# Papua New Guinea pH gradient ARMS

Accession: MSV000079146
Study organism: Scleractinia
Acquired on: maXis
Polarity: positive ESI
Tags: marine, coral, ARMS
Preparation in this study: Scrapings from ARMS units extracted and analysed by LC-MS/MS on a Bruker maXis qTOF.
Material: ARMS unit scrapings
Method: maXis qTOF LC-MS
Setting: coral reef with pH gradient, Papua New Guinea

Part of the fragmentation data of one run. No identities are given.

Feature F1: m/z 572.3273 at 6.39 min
30-100%: 104.1073 / 184.0721 / 445.2646 / 446.2693 / 504.3427
10-30%: 124.9966 / 170.9665 / 208.9644 / 365.3123 / 423.2300 / 456.2215 / 466.7274 / 491.2784 / 570.3156

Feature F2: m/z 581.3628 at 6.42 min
30-100%: 184.0717 / 581.3658
10-30%: 104.1090 / 150.1254 / 163.1468 / 222.9865 / 240.0691 / 337.1237 / 368.1775 / 419.2789 / 419.8619 / 445.2729 / 450.2028 / 456.2108

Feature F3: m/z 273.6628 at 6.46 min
30-100%: 104.1079 / 112.9888 / 162.9458 / 180.9560 / 184.0712 / 210.9606 / 216.9762 / 226.0111 / 228.9715
10-30%: 149.0363 / 150.0372 / 192.9579 / 198.9689 / 212.9785

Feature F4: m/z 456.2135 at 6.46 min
30-100%: 414.1937 / 456.2137
10-30%: 148.0026 / 415.1980 / 432.2117
0-10%: 105.0681 / 135.1188 / 160.0800 / 301.1050 / 309.3138 / 397.2076 / 416.1993 / 427.9040 / 433.2144

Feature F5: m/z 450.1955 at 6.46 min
30-100%: 450.1973
0-10%: 123.1141 / 125.0004 / 159.0719 / 163.9710 / 177.1090 / 262.9131 / 272.0216 / 337.1593 / 352.1017 / 382.1496 / 432.1834 / 432.2376 / 433.1969

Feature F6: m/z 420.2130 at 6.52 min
30-100%: 420.2149
10-30%: 116.0531 / 124.9986 / 146.9785 / 148.0018 / 167.0336 / 182.0917 / 214.0086 / 282.0136 / 294.9833 / 304.1596 / 341.1773 / 375.2455 / 418.1877

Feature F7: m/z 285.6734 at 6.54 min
30-100%: 104.1072 / 162.9466 / 184.0726 / 192.9554 / 210.9638 / 240.0266 / 273.0064 / 277.1756
10-30%: 105.0788 / 125.0011 / 130.9996 / 136.9316 / 170.1060 / 203.0176

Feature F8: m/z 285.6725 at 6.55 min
30-100%: 104.1104 / 112.9907 / 184.0747 / 192.9569
10-30%: 166.0603 / 208.0029 / 210.9698 / 222.0248 / 228.9814 / 236.9832 / 240.0253 / 243.1442 / 254.9889 / 273.2857

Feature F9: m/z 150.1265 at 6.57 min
30-100%: 134.0957 / 135.1033
10-30%: 120.0814 / 136.1068 / 150.1263
0-10%: 106.0620 / 107.0723 / 115.1499

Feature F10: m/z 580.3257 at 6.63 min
30-100%: 104.1088
10-30%: 180.9586 / 195.0020 / 286.0385 / 335.0369 / 437.2361 / 445.3205 / 448.2062 / 449.2288 / 459.2881 / 493.2609 / 521.2429 / 561.3649 / 580.3333

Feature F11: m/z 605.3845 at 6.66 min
30-100%: 605.3844
10-30%: 158.9645 / 459.2777 / 518.3411 / 547.3889
0-10%: 124.0791 / 204.9273 / 347.2849 / 403.2728 / 414.1602 / 454.3408 / 518.3650 / 520.3560 / 522.1772

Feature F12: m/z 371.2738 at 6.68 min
30-100%: 371.2755
10-30%: 294.2219 / 341.1999
0-10%: 114.9710 / 166.0758 / 184.0711 / 220.9291 / 222.9482 / 249.0356 / 268.3046 / 290.9266 / 296.0545 / 324.3197 / 345.7255

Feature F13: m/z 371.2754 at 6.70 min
30-100%: 371.2714
10-30%: 161.1320 / 166.9126 / 184.0626 / 197.1057 / 201.0820 / 233.0077 / 251.0270 / 287.1163 / 292.9595 / 313.1555 / 324.3236 / 354.0598 / 368.2116

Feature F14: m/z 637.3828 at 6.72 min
30-100%: 637.3852
10-30%: 373.2387 / 483.2872 / 484.2875 / 545.3093
0-10%: 104.1080 / 116.1104 / 246.1904 / 247.1468 / 262.9360 / 278.8892 / 311.2551 / 369.2419 / 371.2217

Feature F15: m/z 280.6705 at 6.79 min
30-100%: 104.1075 / 149.0225 / 184.0718 / 210.9660 / 254.9939
10-30%: 118.9229 / 136.9344 / 180.9529 / 192.9591 / 198.9662 / 218.1340 / 228.9766 / 236.9850 / 258.0376

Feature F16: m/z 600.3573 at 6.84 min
30-100%: 104.1073 / 473.2997 / 532.3708
10-30%: 145.1011 / 334.8768 / 349.2980 / 473.1807 / 474.3084 / 502.7825 / 517.4175 / 522.3911 / 534.3777 / 544.3184 / 598.2799

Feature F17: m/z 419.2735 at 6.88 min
30-100%: 419.2773
10-30%: 111.0506 / 127.0359 / 215.9810 / 289.1229 / 293.1336
0-10%: 142.0605 / 164.9514 / 167.0386 / 184.0707 / 301.2299 / 303.1500 / 333.1678 / 353.1990

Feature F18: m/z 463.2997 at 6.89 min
30-100%: 463.3029
10-30%: 337.1600 / 461.3666
0-10%: 194.9383 / 199.0973 / 199.9969 / 215.0811 / 240.1059 / 270.0280 / 274.9063 / 294.3065 / 393.1965 / 405.3051 / 441.2220

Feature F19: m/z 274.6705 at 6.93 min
30-100%: 104.1071 / 112.9923 / 162.9456 / 180.9585 / 184.0740 / 210.9681
10-30%: 118.9220 / 125.0030 / 136.9322 / 154.9414 / 158.0414 / 167.0425 / 236.9780 / 254.9919

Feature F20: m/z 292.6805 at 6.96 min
30-100%: 104.1077 / 112.9910 / 124.9991 / 136.9318 / 162.9449 / 180.9550 / 184.0748 / 192.9573 / 210.9670 / 228.9784 / 236.9850 / 254.9954 / 258.0423 / 292.6844

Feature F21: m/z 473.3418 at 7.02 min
30-100%: 473.3432
0-10%: 123.0790 / 169.1052 / 193.0502 / 200.9591 / 239.0370 / 261.1608 / 263.9761 / 264.1831 / 265.1188 / 286.1425 / 315.0001 / 331.1537 / 456.4170

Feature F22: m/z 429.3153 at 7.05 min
30-100%: 429.3190
10-30%: 189.1028
0-10%: 129.0764 / 158.9672 / 191.1114 / 195.9314 / 203.1448 / 227.1306 / 253.1508 / 296.1706 / 303.2578 / 320.0113 / 367.3419 / 427.2839

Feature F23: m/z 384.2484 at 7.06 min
30-100%: 113.0605 / 137.0602 / 147.9680 / 158.0926 / 189.0098 / 194.9938 / 255.1148 / 285.1474 / 324.3196 / 325.3419 / 327.1896 / 332.2671 / 355.8866 / 370.0668

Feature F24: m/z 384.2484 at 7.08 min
30-100%: 97.1006 / 123.0837 / 129.9871 / 158.0826 / 184.0765 / 195.1051 / 200.1494 / 203.9116 / 321.2197 / 324.3221 / 326.8838 / 343.0184 / 355.2112 / 384.2433

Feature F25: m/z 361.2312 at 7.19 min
30-100%: 315.1629 / 316.1603
10-30%: 123.1209 / 135.1190 / 149.0226 / 204.0276 / 207.0664 / 225.0863 / 259.0968 / 268.3007 / 287.1667 / 289.1837 / 297.1471 / 333.1716

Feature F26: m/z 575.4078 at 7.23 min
30-100%: 575.4087
10-30%: 104.1077 / 146.9829 / 186.0742 / 191.0231 / 263.2007 / 304.9095 / 369.3452 / 385.1716 / 403.2443 / 501.3414 / 515.3099 / 572.2192 / 573.3671

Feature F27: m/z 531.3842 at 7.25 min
30-100%: 473.3018 / 531.3867
10-30%: 104.1050 / 174.1503 / 330.9077 / 415.1894 / 474.2933
0-10%: 176.9983 / 220.9377 / 251.0052 / 321.2157 / 325.8838 / 478.2809 / 489.2932

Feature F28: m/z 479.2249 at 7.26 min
30-100%: 479.2308
10-30%: 104.1085 / 124.8940 / 393.2245
0-10%: 121.1022 / 184.0721 / 207.0753 / 212.9414 / 226.9506 / 299.1854 / 335.2518 / 345.1369 / 349.9305 / 477.4151

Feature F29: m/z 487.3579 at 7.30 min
30-100%: 487.3575
10-30%: 221.1209 / 451.1472 / 485.3135
0-10%: 107.9622 / 185.0738 / 200.9437 / 212.0708 / 327.1817 / 329.6921 / 336.1740 / 366.2665 / 374.2741 / 444.2454

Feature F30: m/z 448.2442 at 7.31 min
30-100%: 448.2436
10-30%: 123.0414 / 129.0649 / 226.9474 / 260.1933 / 262.9327 / 297.1437 / 387.3031 / 401.1608 / 405.1611 / 433.3356 / 445.3787 / 446.3957
0-10%: 161.1295

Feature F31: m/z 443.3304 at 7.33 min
30-100%: 443.3346
0-10%: 99.0794 / 147.0785 / 206.9266 / 215.1837 / 215.9112 / 236.9252 / 295.6778 / 308.8566 / 312.9730 / 353.2408 / 385.2269 / 389.1509 / 401.1496

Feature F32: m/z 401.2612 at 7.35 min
30-100%: 399.3082
10-30%: 105.0704 / 126.0219 / 129.0175 / 171.0051 / 212.9442 / 217.1016 / 275.1672 / 278.0602 / 281.1785 / 283.2581 / 292.8881 / 322.2544 / 376.2637

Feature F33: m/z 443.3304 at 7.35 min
30-100%: 443.3328
10-30%: 93.0720 / 104.1097 / 179.0695 / 181.0751 / 296.2012 / 317.2011 / 379.2925 / 393.1257 / 401.1490 / 441.3276
0-10%: 247.0197 / 329.1504 / 332.2339

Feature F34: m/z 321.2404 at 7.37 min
30-100%: 123.0803 / 179.1411 / 180.1430 / 265.1791
10-30%: 104.1055 / 109.0664 / 111.0819 / 135.0778 / 137.1320 / 151.1078 / 163.1083 / 175.1177 / 206.1565 / 259.1990

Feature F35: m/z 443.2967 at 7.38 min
30-100%: 443.2953
10-30%: 441.2834
0-10%: 110.9770 / 123.0766 / 173.0774 / 259.0649 / 285.1834 / 291.1583 / 297.1811 / 310.1616 / 311.1753 / 337.1888 / 371.1847 / 373.1694

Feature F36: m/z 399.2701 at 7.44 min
30-100%: 399.2724
10-30%: 113.0962 / 179.1411 / 341.1702 / 397.3706
0-10%: 171.0022 / 189.0106 / 239.0337 / 287.1126 / 343.2090 / 354.1606 / 389.0320 / 397.2556 / 397.3151

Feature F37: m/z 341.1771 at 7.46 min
30-100%: 111.9833 / 119.0826 / 165.0203 / 341.1777
10-30%: 105.0703 / 153.0200 / 163.0425 / 183.0319 / 193.0503 / 201.0425 / 223.0663 / 233.0845 / 241.0707 / 263.0914

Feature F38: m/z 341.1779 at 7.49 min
30-100%: 211.0611 / 341.1774
10-30%: 95.0834 / 110.9751 / 111.9825 / 135.0476 / 135.1146 / 139.0032 / 151.0071 / 151.0431 / 165.0208 / 183.0352 / 184.0399 / 223.0604

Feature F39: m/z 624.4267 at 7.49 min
30-100%: 341.1794 / 342.1823
10-30%: 303.2300 / 325.2006 / 359.1876
0-10%: 121.1019 / 135.1157 / 161.1301 / 175.1464 / 261.1781 / 285.2214 / 304.2350 / 343.1815 / 347.1946

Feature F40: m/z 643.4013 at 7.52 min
30-100%: 341.1782
10-30%: 342.1837 / 360.1950 / 471.3825
0-10%: 200.9528 / 281.2259 / 343.1851 / 359.1877 / 359.2463 / 361.2383 / 484.2808 / 491.8343 / 565.3763 / 641.3749

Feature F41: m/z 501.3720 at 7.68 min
30-100%: 501.3786
10-30%: 158.9626 / 469.2165
0-10%: 173.0811 / 226.9486 / 258.8964 / 313.2134 / 329.1961 / 332.2137 / 397.1549 / 397.2461 / 445.2551 / 458.2495 / 480.1737

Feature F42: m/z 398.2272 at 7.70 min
30-100%: 149.0235
10-30%: 194.9499 / 203.1824 / 240.1018 / 241.0640 / 255.0996 / 267.1362 / 268.0980 / 270.0849 / 295.2374 / 296.1271 / 301.1070 / 304.6885 / 329.2075

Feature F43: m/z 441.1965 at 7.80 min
30-100%: 373.2122
10-30%: 158.0702 / 158.9698 / 173.0775 / 197.1398 / 244.9135 / 321.2057 / 339.2162 / 359.1759 / 366.1991 / 374.2180 / 380.2747 / 407.3162 / 410.2052

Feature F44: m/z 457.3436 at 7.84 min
30-100%: 156.9612 / 161.1376 / 209.1371 / 243.1383 / 257.0961 / 329.1729 / 341.3031 / 343.1835 / 345.1377 / 349.2265 / 350.2195 / 386.2358 / 427.2600 / 441.2505

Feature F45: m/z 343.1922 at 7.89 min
30-100%: 343.1926
10-30%: 105.0029 / 110.9750 / 121.0998 / 133.0309 / 175.1429 / 181.1043 / 193.0519 / 205.0294 / 205.0522 / 211.0575 / 218.0624 / 232.0758
0-10%: 121.1151

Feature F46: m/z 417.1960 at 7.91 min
30-100%: 349.2099
10-30%: 131.0828 / 150.1229 / 159.0371 / 209.0733 / 230.1609 / 265.0639 / 282.2140 / 307.1273 / 328.2202 / 348.1976 / 350.2093 / 350.2163 / 351.2216

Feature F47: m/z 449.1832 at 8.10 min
30-100%: 313.2109
10-30%: 127.0742 / 136.9227 / 182.9817 / 210.0299 / 219.0662 / 291.2150 / 307.1938 / 314.2118 / 314.2487 / 316.2239 / 323.1628 / 325.2140 / 334.8767

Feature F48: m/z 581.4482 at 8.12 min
30-100%: 313.2125 / 314.2147
10-30%: 184.0747
0-10%: 107.9667 / 158.9724 / 197.1232 / 209.1257 / 246.0861 / 312.2064 / 315.2190 / 317.1490 / 429.7610 / 485.3152 / 494.1943

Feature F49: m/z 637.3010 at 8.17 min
30-100%: 581.2429 / 582.2466 / 637.3047
10-30%: 158.9629 / 337.0223 / 363.2253 / 393.0855 / 525.1789 / 583.2429
0-10%: 333.2285 / 466.3689 / 526.1851 / 581.8091 / 584.2527

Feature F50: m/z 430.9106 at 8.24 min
30-100%: 158.9639 / 226.9502
10-30%: 124.0083 / 161.0112 / 197.0782 / 302.1501 / 311.2924 / 319.1507 / 321.3018 / 363.2241 / 363.3177 / 364.2507 / 406.1077 / 428.3183

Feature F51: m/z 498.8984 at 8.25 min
30-100%: 158.9620 / 226.9510
10-30%: 104.1059 / 159.9724 / 213.0927 / 217.1618 / 294.9494 / 362.9270 / 442.2478 / 443.2361 / 463.3490 / 495.8763 / 497.2940 / 497.3381

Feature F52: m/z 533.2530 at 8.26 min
30-100%: 505.2589 / 515.2514 / 533.2550
10-30%: 104.1059 / 250.1644 / 262.9219 / 362.1958 / 401.3003 / 473.3010 / 488.2303 / 504.2657 / 516.2491 / 517.2433 / 518.2650

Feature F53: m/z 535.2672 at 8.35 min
30-100%: 535.2661
10-30%: 262.9209 / 507.2648 / 533.2458
0-10%: 136.1177 / 191.0998 / 377.7892 / 407.2017 / 435.2717 / 451.1632 / 515.2462 / 516.2506 / 532.8118 / 533.3264

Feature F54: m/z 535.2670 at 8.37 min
30-100%: 535.2684
10-30%: 533.2504
0-10%: 158.9642 / 278.1927 / 279.2028 / 347.1842 / 362.9337 / 419.1726 / 447.2024 / 506.2339 / 507.2718 / 516.2479 / 533.3638 / 533.5663

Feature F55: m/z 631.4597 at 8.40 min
30-100%: 327.2257
10-30%: 104.1127 / 173.0766 / 226.9469 / 328.2355 / 352.2209
0-10%: 189.9827 / 245.1441 / 328.6899 / 351.2235 / 419.3126 / 525.3346 / 613.4519 / 629.4069

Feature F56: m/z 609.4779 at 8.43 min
30-100%: 327.2266
10-30%: 142.9400 / 327.2778 / 328.2278 / 329.3320 / 349.3405 / 423.3847
0-10%: 164.9367 / 230.9261 / 329.2505 / 345.2266 / 362.1962 / 404.2655 / 549.2712

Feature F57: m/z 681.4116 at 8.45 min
30-100%: 158.9672 / 216.9260 / 226.9523 / 227.9476 / 273.1479 / 321.2380 / 329.2415 / 343.2361 / 375.3193 / 387.3709 / 423.9179 / 527.3075 / 604.3831 / 664.3909

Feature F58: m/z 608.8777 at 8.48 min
30-100%: 200.9506
10-30%: 104.1057 / 159.1174 / 165.9268 / 252.8657 / 265.9686 / 301.2162 / 321.2405 / 327.2166 / 335.9006 / 336.9300 / 381.2951 / 407.2870 / 594.4738

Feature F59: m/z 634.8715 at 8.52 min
30-100%: 226.9494
10-30%: 104.1060 / 158.9609 / 227.9494 / 228.9523 / 234.1551 / 294.9443 / 295.9589 / 349.1908 / 354.2932 / 371.1976 / 429.3318 / 515.3155 / 585.3349

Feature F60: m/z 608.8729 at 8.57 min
30-100%: 200.9509
10-30%: 226.9545 / 243.0451 / 252.1514 / 253.1036 / 265.9627 / 268.9375 / 336.9290 / 353.2373 / 438.3767 / 519.2576 / 553.3688 / 569.3677 / 571.3259

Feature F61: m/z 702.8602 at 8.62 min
30-100%: 226.9483 / 362.9218
10-30%: 158.9665 / 294.9314 / 295.9388 / 339.2812 / 363.9313 / 402.2162 / 424.8827 / 433.0441 / 498.8919 / 628.8594 / 634.3793 / 700.4920

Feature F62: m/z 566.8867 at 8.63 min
30-100%: 158.9626 / 226.9515
10-30%: 132.9952 / 161.0293 / 200.9545 / 224.9293 / 227.9451 / 256.8988 / 262.9115 / 279.1145 / 294.9405 / 402.8588 / 495.1556 / 565.3019

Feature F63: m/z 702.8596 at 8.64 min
30-100%: 191.1420 / 226.9509
10-30%: 158.9569 / 158.9746 / 227.9571 / 243.9463 / 294.9384 / 320.8533 / 340.2898 / 362.9263 / 379.3059 / 385.2477 / 420.3206 / 498.8471

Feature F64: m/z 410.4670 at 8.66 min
30-100%: 410.4711
0-10%: 123.1144 / 155.0121 / 162.9409 / 186.2209 / 191.1801 / 212.9413 / 233.1658 / 242.2820 / 279.1432 / 291.2216 / 323.2201 / 407.7571 / 408.2315

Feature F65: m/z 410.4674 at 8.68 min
30-100%: 410.4726
10-30%: 115.0863 / 158.1903 / 185.2097 / 187.2221 / 191.1474 / 273.1379 / 343.1217
0-10%: 121.0586 / 171.1206 / 200.8653 / 295.0658 / 343.2176 / 351.1719

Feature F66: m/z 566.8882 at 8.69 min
30-100%: 158.9617 / 226.9495
10-30%: 160.9708 / 188.0863 / 193.0811 / 228.9557 / 368.8927 / 398.9089 / 466.7914 / 525.0241 / 538.2488 / 564.2410
0-10%: 431.1727 / 505.1420

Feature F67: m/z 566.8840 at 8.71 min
30-100%: 226.9504
10-30%: 104.1123 / 158.9636 / 292.9340 / 360.8045 / 520.2485 / 536.0965
0-10%: 109.0637 / 210.0914 / 227.9555 / 248.9391 / 294.9471 / 428.7517 / 530.5490

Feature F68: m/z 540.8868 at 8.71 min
30-100%: 200.9527
10-30%: 104.1042 / 142.9546 / 158.9614 / 201.9562 / 202.9530 / 226.9440 / 336.9245 / 356.8648 / 386.2370 / 472.0146 / 538.4722 / 539.2715 / 539.3593

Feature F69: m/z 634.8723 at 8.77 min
30-100%: 158.9641 / 226.9507
10-30%: 104.1093 / 174.9428 / 184.0705 / 200.9508 / 294.9382 / 344.7436 / 362.9282 / 368.9020 / 437.2003 / 597.3345 / 598.9091 / 632.4524

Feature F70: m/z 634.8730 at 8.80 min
30-100%: 226.9524 / 341.2435
10-30%: 104.1086 / 158.9611 / 185.0998 / 191.0743 / 200.9620 / 227.9523 / 249.1440 / 270.9796 / 271.9765 / 294.9426 / 345.1545 / 362.9370

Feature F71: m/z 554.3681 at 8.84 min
30-100%: 554.3740
10-30%: 158.9651 / 189.0242 / 200.9476 / 216.9227 / 228.1434 / 282.2788 / 328.8488 / 333.8154 / 353.1148 / 421.3168 / 453.3504 / 551.5880 / 552.5887

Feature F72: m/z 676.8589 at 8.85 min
30-100%: 200.9515 / 226.9484 / 336.9296
10-30%: 90.9782 / 216.9220 / 268.9439 / 310.9352 / 337.0522 / 337.9406 / 353.2607 / 398.2980 / 588.8660 / 652.8445 / 661.4615

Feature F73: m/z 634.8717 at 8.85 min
30-100%: 158.9655 / 226.9516
10-30%: 97.0656 / 184.0750 / 271.8968 / 324.2597 / 362.9326 / 367.3243 / 375.3588 / 449.3934 / 450.4109 / 493.8723 / 532.8569 / 573.3176

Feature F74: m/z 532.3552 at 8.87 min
30-100%: 532.3586
10-30%: 104.1080 / 106.9579 / 158.1303 / 158.9648 / 200.9545 / 226.9531 / 260.9366 / 294.9429 / 329.2307 / 360.0403 / 362.9241 / 419.4756 / 471.4254

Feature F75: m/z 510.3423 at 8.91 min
30-100%: 510.3488
10-30%: 233.2329 / 253.1128 / 311.1517 / 441.8249 / 468.7924 / 507.3287 / 507.5284
0-10%: 104.1098 / 188.0997 / 239.9583 / 308.9090 / 329.2519 / 507.9948

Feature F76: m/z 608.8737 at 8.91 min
30-100%: 200.9503 / 336.9192 / 607.2904
10-30%: 142.9397 / 143.0896 / 158.9620 / 201.9609 / 226.9532 / 258.7962 / 362.9344 / 404.9172 / 531.4135 / 547.2729 / 548.2784

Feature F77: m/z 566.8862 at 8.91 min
30-100%: 158.9632 / 226.9505
10-30%: 216.9124 / 229.9498 / 530.4275 / 532.3544 / 563.2623 / 565.3330
0-10%: 145.0987 / 177.1255 / 200.9469 / 220.9023 / 227.9558 / 362.9495

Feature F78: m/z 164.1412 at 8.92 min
30-100%: 134.0950 / 135.1032
10-30%: 110.0610 / 122.0854 / 136.1067 / 150.0889 / 164.1411
0-10%: 120.0773 / 148.1181

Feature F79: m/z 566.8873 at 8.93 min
30-100%: 158.9645 / 226.9498
10-30%: 160.9732 / 227.9631 / 456.2731 / 524.3807
0-10%: 90.9759 / 142.9373 / 200.9497 / 205.0783 / 239.0896 / 264.9215 / 294.9390 / 428.3008

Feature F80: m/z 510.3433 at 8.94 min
30-100%: 154.0672 / 158.9670 / 169.9762 / 200.9497 / 239.9706 / 255.1179 / 290.1563 / 292.0035 / 306.8904 / 329.2411 / 365.2698 / 409.2176 / 481.8044 / 507.3416

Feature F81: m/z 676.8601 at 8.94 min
30-100%: 200.9504 / 336.9269
10-30%: 128.9612 / 226.9515 / 227.9532 / 243.9392 / 330.2349 / 404.9251 / 427.2840 / 463.1816 / 527.2055 / 591.3497 / 661.4794 / 674.5015

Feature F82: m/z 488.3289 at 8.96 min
30-100%: 488.3348
10-30%: 158.9520 / 164.9236 / 192.0370 / 200.9529 / 201.9496 / 216.9221 / 226.9518 / 236.9220 / 238.9266 / 315.1879 / 331.2592 / 418.3751 / 423.2620

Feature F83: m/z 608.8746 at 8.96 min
30-100%: 200.9516
10-30%: 132.9830 / 226.9538 / 269.0319 / 276.2415 / 285.2751 / 319.2251 / 329.2432 / 336.9218 / 336.9348 / 440.3829 / 490.5986 / 547.2756 / 607.2934

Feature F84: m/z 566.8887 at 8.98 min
30-100%: 226.9518
10-30%: 158.9631 / 194.1334 / 267.1812 / 267.2658 / 541.6942
0-10%: 125.1345 / 131.0945 / 204.1050 / 272.2703 / 285.2754 / 362.2261 / 377.2534 / 456.5245

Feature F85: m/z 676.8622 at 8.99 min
30-100%: 200.9526
10-30%: 135.0038 / 166.8565 / 201.9550 / 226.9480 / 265.9303 / 268.9408 / 336.9287 / 381.2856 / 502.8857 / 523.3792 / 582.8768 / 651.8669 / 663.4729

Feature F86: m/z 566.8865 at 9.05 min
30-100%: 158.9612 / 226.9496
10-30%: 90.9756 / 158.9038 / 267.9353 / 362.9180
0-10%: 163.1439 / 228.9512 / 292.1760 / 310.2771 / 353.0862 / 367.7872 / 381.2865 / 565.2649

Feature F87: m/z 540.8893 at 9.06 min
30-100%: 200.9499
10-30%: 158.9561 / 183.0834 / 208.1041 / 226.9410 / 355.2548 / 538.5789
0-10%: 243.9229 / 268.2970 / 292.8942 / 336.9298 / 404.3233 / 405.1601 / 507.3070

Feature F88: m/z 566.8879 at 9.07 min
30-100%: 158.9615 / 226.9507
10-30%: 227.9526 / 564.3807
0-10%: 159.9719 / 228.9573 / 294.9484 / 312.1522 / 362.9341 / 410.2837 / 433.2895 / 440.2146 / 543.1567 / 549.3618

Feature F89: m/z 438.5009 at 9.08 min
30-100%: 438.5045
10-30%: 129.9866 / 146.9815 / 162.9432 / 204.1014 / 211.1355 / 216.9147 / 242.2784 / 271.8852 / 435.9948
0-10%: 189.1598 / 242.3001 / 311.1227 / 419.1721

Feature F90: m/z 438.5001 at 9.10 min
30-100%: 438.5014
0-10%: 174.9521 / 184.9709 / 186.2181 / 187.2243 / 190.0808 / 214.2572 / 226.9474 / 270.3028 / 301.1436 / 303.1570 / 355.1467 / 356.0662 / 436.3570

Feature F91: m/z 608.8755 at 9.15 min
30-100%: 200.9507 / 336.9232
10-30%: 116.0499 / 123.0392 / 184.0733 / 226.9555 / 228.9515 / 360.2240 / 606.4946
0-10%: 158.9634 / 266.1145 / 270.1424 / 279.8782 / 426.1691
